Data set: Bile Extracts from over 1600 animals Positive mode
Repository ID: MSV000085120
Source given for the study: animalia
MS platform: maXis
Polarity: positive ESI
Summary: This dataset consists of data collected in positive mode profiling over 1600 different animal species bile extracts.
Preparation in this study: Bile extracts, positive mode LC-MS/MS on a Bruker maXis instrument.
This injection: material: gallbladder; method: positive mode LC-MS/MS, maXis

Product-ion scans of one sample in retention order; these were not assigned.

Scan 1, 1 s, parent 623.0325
287.9506/5.2, 289.9386/6.8, 290.9244/4.2, 329.9561/4.3, 331.9531/14.0, 333.9527/6.2, 351.9600/9.6, 353.9552/5.9, 373.9613/4.3, 393.9714/25.3, 395.9595/4.4, 413.9742/14.6, 415.9730/14.7, 416.9550/4.4, 455.9860/15.2, 457.9843/7.3, 475.9940/21.5, 477.9883/39.4, 478.9836/6.5, 540.0056/100.0, 541.0063/11.4, 558.0159/35.2, 559.0215/4.5, 623.0306/97.8

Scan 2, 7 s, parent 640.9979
300.6900/21.3, 416.0149/20.7, 602.0023/89.6, 602.0298/100.0, 640.9933/36.1

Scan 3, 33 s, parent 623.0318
269.9388/4.3, 289.9436/7.6, 290.9260/4.7, 311.9456/4.7, 329.9557/5.6, 331.9525/16.1, 351.9609/9.4, 352.9444/4.8, 353.9579/5.8, 371.9693/4.2, 393.9703/27.8, 395.9695/4.4, 413.9757/16.0, 414.9666/4.2, 415.9724/14.6, 455.9863/21.6, 457.9823/8.7, 475.9901/24.7, 477.9890/41.5, 478.9801/5.0, 539.9109/6.8, 540.0048/100.0, 541.0090/12.6, 558.0186/35.1, 559.0178/5.2, 623.0318/93.8

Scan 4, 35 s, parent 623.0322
287.9464/5.0, 289.9431/5.4, 290.9301/4.8, 291.9394/4.6, 331.9530/14.5, 333.9508/5.5, 351.9618/8.9, 353.9555/6.0, 373.9666/4.7, 393.9680/21.0, 413.9789/15.9, 415.9733/14.1, 455.9873/18.8, 457.9791/6.8, 475.9937/26.5, 477.9870/38.6, 478.9908/5.2, 540.0056/100.0, 541.0037/12.6, 558.0162/36.5, 559.0237/5.5, 623.0298/97.5

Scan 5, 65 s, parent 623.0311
287.9526/4.7, 289.9443/8.3, 291.9410/6.1, 311.9526/4.8, 329.9587/4.8, 331.9542/9.2, 333.9515/5.0, 351.9629/9.4, 353.9499/6.7, 393.9712/19.4, 395.9624/4.9, 413.9746/14.0, 415.9721/14.3, 455.9875/19.3, 457.9812/6.4, 475.9940/23.8, 477.9876/40.1, 540.0062/100.0, 541.0094/12.8, 558.0156/29.5, 559.0195/4.5, 623.0311/92.5

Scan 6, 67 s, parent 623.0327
269.9344/4.8, 287.9490/5.6, 289.9406/6.3, 291.9405/4.7, 311.9481/4.7, 329.9549/5.1, 331.9538/12.4, 351.9605/6.3, 353.9552/5.1, 393.9697/22.2, 395.9589/4.6, 413.9743/14.7, 415.9704/14.0, 455.9844/18.3, 457.9840/6.3, 475.9929/21.9, 477.9919/39.0, 478.9870/5.4, 540.0065/100.0, 541.0122/10.4, 558.0145/32.9, 623.0330/92.2

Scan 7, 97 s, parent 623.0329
125.9959/5.1, 287.9473/4.3, 289.9430/7.0, 291.9402/4.3, 311.9478/4.0, 331.9556/12.0, 333.9480/7.2, 351.9590/10.1, 352.9432/4.1, 353.9587/4.9, 373.9660/5.4, 393.9691/20.8, 413.9748/13.7, 415.9724/15.2, 455.9856/21.6, 457.9850/5.6, 475.9930/21.8, 477.9891/35.1, 478.9883/5.3, 540.0057/100.0, 541.0111/15.2, 558.0190/37.9, 559.0238/4.2, 623.0313/88.5

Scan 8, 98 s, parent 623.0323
204.9761/4.7, 269.9366/4.4, 287.9491/4.0, 289.9449/7.2, 290.9273/5.4, 329.9581/5.9, 331.9562/13.8, 351.9612/7.4, 353.9600/5.8, 373.9599/4.8, 391.9725/4.5, 393.9727/26.1, 411.9845/4.1, 413.9768/15.1, 415.9716/13.6, 455.9883/20.0, 457.9753/5.8, 475.9947/21.8, 477.9894/41.3, 478.9907/5.3, 540.0065/100.0, 541.0093/12.0, 558.0186/34.5, 559.0198/4.3, 623.0336/91.6

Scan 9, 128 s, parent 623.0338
245.9407/4.6, 248.9853/4.2, 269.9370/4.1, 274.9308/4.2, 287.9507/5.4, 289.9424/9.5, 290.9264/4.1, 291.9390/6.0, 329.9568/4.5, 331.9532/12.3, 333.9492/4.2, 351.9597/7.9, 353.9568/4.8, 373.9663/4.5, 393.9694/24.1, 395.9609/4.4, 413.9769/16.0, 415.9724/13.7, 455.9880/19.6, 457.9802/7.2, 475.9935/24.1, 477.9910/40.5, 478.9887/6.2, 540.0061/100.0, 541.0043/10.6, 558.0192/33.1, 559.0309/4.1, 623.0320/97.5

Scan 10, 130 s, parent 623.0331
289.9436/8.3, 290.9322/4.1, 291.9423/5.1, 311.9528/4.7, 331.9528/13.5, 333.9470/4.4, 351.9602/9.4, 352.9490/4.3, 353.9572/4.5, 373.9668/5.2, 393.9713/22.3, 395.9660/4.6, 413.9748/13.4, 415.9750/16.1, 455.9878/19.0, 457.9832/6.1, 475.9943/22.7, 477.9893/36.0, 478.9809/4.5, 540.0062/100.0, 541.0112/10.6, 558.0198/36.2, 559.0188/4.4, 623.0322/94.0

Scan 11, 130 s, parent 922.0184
151.0340/5.6, 789.9633/4.7, 922.0156/100.0

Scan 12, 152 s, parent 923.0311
175.0365/4.8, 231.0930/4.3, 301.0343/16.4, 301.0729/100.0, 302.0828/16.7, 643.9938/5.1, 923.0276/15.1

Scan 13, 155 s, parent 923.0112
301.0724/100.0, 302.0715/12.3, 303.0720/6.9

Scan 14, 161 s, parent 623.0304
269.9371/4.4, 289.9421/8.6, 331.9546/12.4, 351.9623/9.1, 352.9469/4.0, 353.9545/5.4, 373.9642/5.3, 393.9677/21.6, 411.9827/4.1, 413.9759/14.0, 415.9684/14.9, 416.9635/4.3, 455.9893/24.1, 457.9832/6.7, 475.9949/24.2, 477.9870/40.1, 478.9921/4.6, 540.0052/100.0, 541.0110/12.4, 558.0144/32.4, 559.0250/6.7, 623.0314/97.1

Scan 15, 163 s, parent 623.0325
287.9521/5.8, 289.9443/6.3, 290.9280/4.7, 311.9460/4.3, 329.9561/5.4, 331.9519/13.7, 351.9598/7.4, 352.9460/4.1, 353.9564/6.5, 393.9682/24.2, 395.9644/5.1, 413.9736/17.0, 415.9725/12.7, 455.9867/17.2, 457.9796/6.2, 475.9945/18.5, 477.9883/36.6, 540.0068/100.0, 541.0135/11.8, 558.0181/32.7, 559.0148/4.4, 623.0302/97.3

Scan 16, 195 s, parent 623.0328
274.9336/4.0, 287.9519/5.7, 289.9473/5.2, 290.9261/5.1, 329.9551/5.9, 331.9568/12.6, 333.9467/5.3, 351.9589/11.0, 352.9487/4.0, 353.9561/6.2, 373.9576/5.8, 393.9691/24.2, 395.9661/4.5, 413.9778/12.6, 415.9732/19.4, 455.9886/22.9, 457.9825/8.7, 475.9917/20.8, 477.9097/4.5, 477.9892/35.8, 478.9696/6.5, 539.8882/4.8, 540.0051/95.4, 541.0090/9.5, 558.0143/32.1, 623.0310/100.0

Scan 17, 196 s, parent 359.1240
229.0990/38.1, 253.1026/12.2, 255.1107/4.4, 257.0907/100.0, 258.0995/13.0, 268.0816/4.4, 271.1042/5.3, 281.0973/6.0, 283.1134/16.6, 285.0897/24.7, 299.1001/7.6, 327.0928/11.4, 328.0943/5.3

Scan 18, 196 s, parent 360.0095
229.0970/14.9, 257.0927/100.0, 258.0972/16.5, 271.1103/5.9, 283.1107/22.0, 285.0894/20.4, 299.1013/6.9, 327.0972/31.7, 328.0983/7.1

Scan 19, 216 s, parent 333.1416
103.0614/6.1, 172.0857/5.8, 183.0970/6.5, 196.0769/5.8, 197.0851/6.5, 198.0854/5.8, 199.0982/9.6, 210.0703/5.4, 211.0863/7.0, 212.1083/5.2, 213.0817/5.2, 227.0900/12.6, 227.1186/19.3, 229.0992/26.1, 230.1090/7.0, 238.0925/11.4, 239.0846/9.4, 240.0876/10.9, 241.1003/39.4, 242.1091/11.9, 255.1136/100.0, 256.1112/17.1, 278.9759/4.9, 283.1112/19.0, 301.0925/5.5, 317.2270/5.6, 331.1116/7.0, 331.1973/7.8

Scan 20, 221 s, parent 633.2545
227.0885/8.2, 230.0773/4.2, 241.0963/7.6, 242.0834/4.8, 253.0991/4.9, 255.0685/12.0, 255.1151/100.0, 256.1018/10.5, 258.1370/4.2, 283.0978/23.7, 301.0507/5.8, 301.1204/88.6, 302.1227/9.5, 303.1294/6.6, 323.0989/12.4, 377.1113/4.5, 631.2371/5.8

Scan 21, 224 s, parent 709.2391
257.1232/4.6, 301.0753/4.3, 301.1044/10.6, 323.0979/4.0, 345.0359/5.5, 345.0825/31.3, 346.0739/5.6, 377.1072/100.0, 378.1133/26.6, 675.2119/4.7

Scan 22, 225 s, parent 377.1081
152.0721/12.7, 155.1104/5.3, 164.0741/62.0, 165.0759/7.7, 166.0882/14.3, 177.0612/5.7, 178.0890/19.4, 179.0726/5.6, 196.0884/6.4, 206.0926/9.0, 224.0928/100.0, 225.0751/6.6, 225.1021/10.6, 226.1017/7.8, 227.1165/7.1, 251.1173/5.4, 253.0868/8.6, 255.1049/7.6, 258.1114/5.3, 269.1339/6.0, 285.1240/6.4, 301.0617/6.0, 301.0945/15.1, 302.0914/6.0, 313.1097/6.8, 345.0674/10.6, 347.1080/5.2, 359.0923/7.9

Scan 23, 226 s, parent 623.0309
269.9395/5.7, 287.9479/4.7, 289.9450/6.5, 291.9361/6.2, 309.9490/4.6, 331.9561/13.9, 333.9502/5.6, 351.9585/9.5, 352.9445/4.1, 353.9514/4.0, 393.9678/23.7, 395.9670/6.0, 413.9781/14.7, 415.9725/15.5, 416.9618/4.5, 455.9873/22.3, 457.9854/4.9, 475.9928/23.5, 477.9869/39.6, 478.9899/5.0, 540.0048/100.0, 541.0110/13.1, 558.0152/32.9, 559.0187/5.3, 623.0322/89.8

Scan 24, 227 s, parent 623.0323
125.9956/6.0, 269.9403/4.6, 287.9460/4.9, 289.9445/7.6, 290.9252/4.4, 291.9388/5.2, 329.9566/4.6, 331.9528/12.1, 333.9501/5.6, 349.9684/4.3, 351.9597/10.5, 353.9554/6.2, 373.9661/5.2, 393.9703/26.4, 395.9659/6.3, 413.9781/14.9, 415.9702/19.6, 416.9592/4.3, 455.9859/24.7, 457.9813/10.5, 475.9923/26.5, 477.9894/43.5, 478.9827/5.7, 540.0048/100.0, 541.0090/13.7, 558.0162/35.7, 559.0275/4.6, 623.0315/87.2

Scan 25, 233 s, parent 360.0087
137.0956/8.2, 147.0803/6.0, 165.0670/9.3, 165.0938/74.6, 166.1085/7.6, 187.1515/6.4, 189.0516/6.1, 208.1312/6.2, 227.0795/6.8, 243.1375/6.6, 245.0508/100.0, 246.0459/10.3, 247.0455/10.3, 247.1097/6.8, 261.1448/10.1, 263.1281/7.7, 281.1421/5.5, 297.0789/8.1, 337.2081/7.3, 339.2296/7.1

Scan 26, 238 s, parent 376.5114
98.9867/4.9, 135.0731/4.7, 164.0727/51.1, 165.0787/4.7, 166.0703/5.4, 166.0890/14.1, 178.0932/12.7, 179.0954/7.1, 182.1117/4.7, 196.0966/8.1, 208.0802/5.0, 224.0936/100.0, 225.1031/23.9, 226.0781/5.7, 226.1078/10.8, 227.0895/7.0, 240.0903/5.5, 241.0982/7.7, 253.0158/5.1, 253.0762/4.9, 254.1127/4.9, 257.1303/5.2, 267.1133/5.4, 268.0947/4.5, 268.1314/4.7, 273.1196/7.8, 285.1183/8.1, 313.1097/7.4

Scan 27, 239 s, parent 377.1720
164.0757/57.0, 165.0780/6.5, 166.0910/13.5, 178.0855/12.3, 196.0935/6.3, 206.0851/6.8, 208.0990/4.7, 212.0981/6.4, 224.0409/4.1, 224.0917/100.0, 225.1002/29.4, 226.1078/12.8, 239.1183/9.3, 253.0970/10.1, 267.0883/4.6, 267.1173/12.4, 285.1192/10.4, 313.1186/6.6

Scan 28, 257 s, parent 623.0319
245.9371/4.8, 269.9382/5.0, 287.9483/7.7, 289.9494/9.3, 290.9289/5.8, 311.9465/4.6, 329.9583/6.8, 331.9554/12.4, 333.9516/5.0, 351.9597/9.4, 352.9483/5.4, 353.9557/5.3, 373.9615/5.3, 391.9680/4.4, 393.9708/27.3, 395.9702/4.6, 413.9722/15.9, 415.9692/14.3, 455.9893/26.5, 457.9877/6.6, 475.9898/26.6, 477.9892/46.8, 478.9839/4.9, 540.0065/100.0, 541.0070/9.9, 558.0218/35.5, 559.0198/4.7, 623.0306/95.4

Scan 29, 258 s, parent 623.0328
125.9963/5.5, 267.9429/5.3, 269.9399/5.9, 287.9476/5.8, 289.9436/8.3, 291.9375/4.7, 309.9544/4.8, 329.9568/5.8, 331.9556/15.7, 333.9520/6.4, 349.9633/4.8, 351.9594/10.7, 353.9564/6.6, 393.9708/28.5, 395.9611/4.9, 411.9827/4.6, 413.9776/19.4, 415.9728/19.7, 416.9570/5.5, 455.9876/22.9, 457.9840/8.8, 475.9941/27.6, 477.9894/45.2, 478.9894/6.3, 540.0046/100.0, 541.0118/13.0, 558.0139/37.7, 623.0328/87.3

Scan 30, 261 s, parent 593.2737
142.9447/16.6, 160.9578/3.4, 230.8998/2.5, 257.1619/2.9, 288.1242/2.7, 379.2771/4.4, 460.2734/2.6, 471.2900/2.7, 473.3245/7.0, 474.3117/3.3, 513.2853/2.8, 514.3096/2.8, 523.3657/2.7, 570.2565/2.7, 591.2557/3.3, 593.2711/100.0

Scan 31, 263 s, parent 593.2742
142.9431/19.8, 236.1379/2.9, 328.0966/3.3, 362.0573/3.1, 379.3031/5.6, 387.2515/3.2, 404.1622/3.5, 459.2915/3.1, 473.2857/8.6, 481.3616/2.9, 534.2221/3.2, 591.2505/5.3, 593.2740/100.0

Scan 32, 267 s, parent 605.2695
205.1053/5.0, 415.3161/5.0, 419.1765/5.6, 437.1913/6.6, 485.2187/7.8, 487.2122/8.0, 487.2536/12.5, 488.2570/8.7, 505.2349/6.8, 521.3521/5.5, 523.2440/6.3, 569.2336/8.3, 587.2442/11.6, 588.2549/10.1, 591.2643/6.0, 603.2386/10.6, 605.2612/100.0

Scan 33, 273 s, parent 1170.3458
399.2782/4.8, 433.3403/4.7, 434.3104/6.3, 443.3096/6.8, 465.2617/5.9, 473.3309/6.5, 563.2649/6.9, 621.8875/5.7, 622.0293/100.0, 622.9688/5.5, 623.0205/13.7, 623.0544/18.9, 1145.0770/5.4, 1167.5156/5.4

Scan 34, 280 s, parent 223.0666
149.0083/33.8, 169.0293/33.3, 207.0317/100.0, 221.1932/36.8

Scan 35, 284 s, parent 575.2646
95.0898/14.3, 133.1090/9.3, 142.9154/12.5, 142.9431/100.0, 147.1188/16.5, 159.1191/11.3, 161.1358/16.7, 227.1901/11.7, 231.1735/12.5, 259.1049/9.4, 271.1993/11.5, 273.2002/10.6, 330.1180/9.4, 382.3138/14.5, 399.3281/8.6, 455.3170/14.4, 456.2825/12.6, 457.3206/9.8, 461.2429/9.2, 461.2983/21.6, 474.2135/10.1, 475.3384/61.4, 476.2836/8.8, 476.3514/23.0, 477.3129/18.5, 492.3273/9.1, 573.2894/9.0, 575.2666/60.4

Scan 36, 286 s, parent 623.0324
269.9365/4.3, 287.9484/4.6, 289.9456/6.1, 290.9308/4.4, 331.9527/10.1, 351.9600/7.7, 353.9550/5.3, 373.9639/4.2, 393.9695/20.1, 395.9648/4.7, 413.9777/14.8, 415.9715/13.5, 455.9863/19.9, 457.9836/7.1, 475.9929/21.4, 477.9903/36.9, 478.9899/5.6, 540.0065/100.0, 541.0073/13.1, 558.0162/30.7, 623.0311/98.9

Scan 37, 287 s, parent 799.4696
399.3252/16.4, 400.3284/4.8, 417.3345/100.0, 418.3378/30.7, 419.3419/5.0, 435.3453/4.3, 497.2932/13.7, 498.2955/5.3

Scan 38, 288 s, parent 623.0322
125.9969/4.7, 287.9461/4.9, 289.9457/8.4, 290.9298/4.1, 291.9400/5.8, 329.9606/4.3, 331.9533/14.0, 351.9615/9.9, 352.9447/4.6, 353.9553/5.5, 373.9655/4.8, 393.9708/24.7, 395.9645/4.2, 413.9768/16.9, 415.9737/16.9, 455.9875/20.9, 457.9852/7.0, 475.9956/25.1, 477.9887/39.0, 478.9897/5.2, 540.0055/100.0, 541.0110/13.2, 558.0151/35.0, 623.0324/91.1

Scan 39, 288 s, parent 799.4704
399.3252/15.2, 400.3253/4.7, 417.3346/100.0, 418.3387/29.6, 419.3366/4.3, 497.2917/22.3, 498.2988/7.3

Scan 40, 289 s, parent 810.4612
399.3251/10.5, 400.3276/5.1, 417.3318/97.0, 418.3386/24.2, 419.3423/7.4, 435.3411/6.0, 453.3527/5.1, 470.3728/5.7, 475.3384/100.0, 476.3397/31.4, 477.3476/5.0, 479.2834/5.7, 497.2935/19.7, 498.2774/5.8, 555.2991/11.0, 556.2974/4.8

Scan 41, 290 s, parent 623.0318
269.9379/4.4, 287.9481/5.4, 289.9428/7.1, 329.9582/4.6, 331.9515/12.6, 351.9608/9.1, 353.9540/4.2, 373.9661/4.0, 393.9696/20.5, 395.9650/4.5, 413.9759/14.9, 415.9718/16.2, 455.9833/15.6, 457.9810/7.7, 475.9942/21.1, 477.9902/37.6, 478.9861/5.3, 540.0046/100.0, 541.0073/12.8, 558.0175/33.6, 623.0311/93.4

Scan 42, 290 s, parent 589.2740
105.0778/3.4, 149.1360/3.8, 185.1442/3.6, 192.0829/3.4, 255.1942/3.8, 268.0817/3.3, 363.2914/3.4, 381.2847/3.3, 381.3232/6.1, 399.3284/6.9, 417.3209/5.2, 453.2478/3.4, 471.2594/7.1, 491.3326/4.7, 509.3056/4.4, 535.2221/5.1, 553.2361/5.7, 558.0096/4.7, 571.2395/17.4, 572.2562/7.7, 589.2762/100.0

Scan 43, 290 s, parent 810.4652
399.3251/17.7, 400.3167/8.7, 417.2676/11.9, 417.3340/100.0, 418.2690/5.1, 418.3362/26.6, 419.3330/7.6, 439.3239/5.0, 457.3419/5.2, 470.3781/7.2, 475.2378/5.3, 475.3389/92.0, 476.3407/31.3, 477.3494/5.3, 497.2514/11.3, 497.2937/22.1, 498.2942/13.3, 499.2869/5.5, 555.2964/18.2, 556.2855/4.1

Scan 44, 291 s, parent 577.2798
142.9439/25.4, 144.9423/1.5, 160.9532/1.0, 185.1330/1.2, 381.3158/1.6, 457.3254/3.5, 458.3317/1.1, 461.2998/2.8, 475.3432/1.8, 476.3365/1.2, 477.3140/1.4, 575.2630/2.2, 577.2772/100.0

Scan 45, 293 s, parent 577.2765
142.9416/19.7, 144.9397/1.2, 148.0062/1.4, 192.9571/1.1, 251.1900/1.1, 266.1262/1.0, 401.2729/1.1, 457.3272/1.8, 458.3215/1.6, 459.3081/1.1, 461.3021/2.3, 475.3283/1.8, 477.3365/2.4, 478.3578/1.1, 504.2830/1.5, 559.2731/1.1, 574.7508/1.2, 575.2250/1.8, 575.2614/2.1, 575.3190/1.5, 577.2774/100.0

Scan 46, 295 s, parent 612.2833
553.2562/5.1, 570.2433/4.2, 571.1409/5.4, 571.2168/11.7, 571.2703/17.0, 572.2255/5.5, 572.2584/5.8, 573.2960/4.2, 577.2687/8.8, 589.1036/5.7, 589.2703/100.0, 590.2756/23.5, 591.1802/5.1, 591.2728/12.8, 592.2523/5.0

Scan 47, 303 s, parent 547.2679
142.9430/100.0, 144.9439/4.1, 160.9529/5.3, 427.3182/22.1, 428.3223/7.8, 547.2602/12.3

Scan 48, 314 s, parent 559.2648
142.9024/5.4, 142.9410/31.0, 144.9351/5.7, 147.1206/4.7, 153.1160/3.4, 357.1078/3.2, 476.3053/3.5, 477.3530/4.3, 509.2109/3.2, 559.2607/100.0

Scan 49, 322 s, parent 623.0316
248.9823/4.4, 287.9449/5.4, 289.9438/7.4, 290.9318/5.6, 329.9556/7.1, 331.9547/13.3, 351.9623/10.2, 353.9540/5.8, 373.9646/4.6, 391.9752/4.1, 393.9700/24.9, 411.9797/4.5, 413.9772/21.7, 415.9756/16.3, 455.9901/21.0, 457.9771/10.1, 475.9943/25.6, 477.9910/42.8, 540.0053/100.0, 541.0111/11.0, 558.0148/33.0, 559.0224/5.4, 623.0320/93.5

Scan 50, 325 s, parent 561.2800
95.0980/4.7, 142.9424/61.3, 143.9439/3.4, 144.9428/4.2, 147.0894/3.6, 147.1212/5.3, 211.9784/4.1, 230.1931/5.1, 294.8769/3.4, 308.9450/3.9, 437.1933/3.8, 441.3452/4.2, 559.2892/6.6, 561.2803/100.0

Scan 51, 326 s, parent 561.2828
135.0013/3.6, 142.9409/56.6, 144.9234/3.6, 491.2680/3.7, 559.2137/4.8, 559.2791/8.2, 561.2780/100.0
